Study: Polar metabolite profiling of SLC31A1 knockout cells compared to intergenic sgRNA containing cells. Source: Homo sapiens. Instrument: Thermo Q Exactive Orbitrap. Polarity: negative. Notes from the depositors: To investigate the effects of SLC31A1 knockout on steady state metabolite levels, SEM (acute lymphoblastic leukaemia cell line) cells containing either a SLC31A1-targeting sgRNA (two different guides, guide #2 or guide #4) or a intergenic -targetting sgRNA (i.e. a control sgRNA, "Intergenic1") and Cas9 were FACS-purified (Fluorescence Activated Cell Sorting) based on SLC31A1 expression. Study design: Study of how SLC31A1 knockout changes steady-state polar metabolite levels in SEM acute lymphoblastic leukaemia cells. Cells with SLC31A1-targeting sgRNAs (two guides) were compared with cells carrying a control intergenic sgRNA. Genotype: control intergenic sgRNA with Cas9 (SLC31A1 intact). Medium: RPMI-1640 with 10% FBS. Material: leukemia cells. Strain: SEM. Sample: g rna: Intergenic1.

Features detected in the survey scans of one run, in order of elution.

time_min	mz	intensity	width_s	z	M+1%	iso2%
11.16	381.048	2.7e5	35	-	-	-
11.16	193.035	2.7e5	16	-	-	-
11.16	735.983	2.4e5	13	-	-	-
11.16	237.025	2.1e5	10	-	-	-
11.16	409.099	1.4e5	10	-	-	-
11.16	406.031	1.2e5	17	-	-	-
11.16	276.041	9.2e4	9	-	-	-
11.18	72.993	2.3e5	34	-	-	-
11.18	134.987	2.1e5	7	-	-	-
11.18	236.105	1.1e5	130	-	-	-
11.18	408.981	8.8e4	22	-	-	-
11.20	379.033	8.0e5	17	1	17	-
11.20	426.982	5.9e5	16	1	17	-
11.20	272.041	5.5e5	14	1	16	-
11.20	249.042	3.4e5	21	-	-	-
11.20	135.071	3.1e5	14	-	-	-
11.20	402.995	2.9e5	10	-	-	-
11.20	407.008	2.7e5	22	-	-	-
11.20	401.017	2.4e5	8	-	-	-
11.20	504.959	1.4e5	10	-	-	-
11.20	295.067	1.2e5	24	-	-	-
11.20	139.004	1.1e5	13	-	-	-
11.20	422.788	1.0e5	16	-	-	-
11.22	456.993	1.1e6	10	1	18	-
11.22	148.994	4.3e5	145	-	-	-
11.22	261.025	2.8e5	17	-	-	-
11.22	306.940	2.4e5	38	-	-	-
11.22	378.036	2.1e5	16	-	-	-
11.22	795.056	1.6e5	12	-	-	-
11.22	423.253	1.4e5	12	-	-	-
11.22	328.938	1.1e5	15	-	-	-
11.24	437.019	9.7e5	10	1	15	-
11.24	307.048	6.1e5	12	-	-	-
11.24	117.019	5.1e5	33	-	-	-
11.24	108.004	4.3e5	15	-	-	-
11.24	310.988	3.8e5	30	-	-	-
11.24	153.990	3.2e5	21	-	-	-
11.24	350.042	2.9e5	16	-	-	-
11.24	164.056	2.7e5	12	-	-	-
11.24	197.974	2.5e5	21	-	-	-
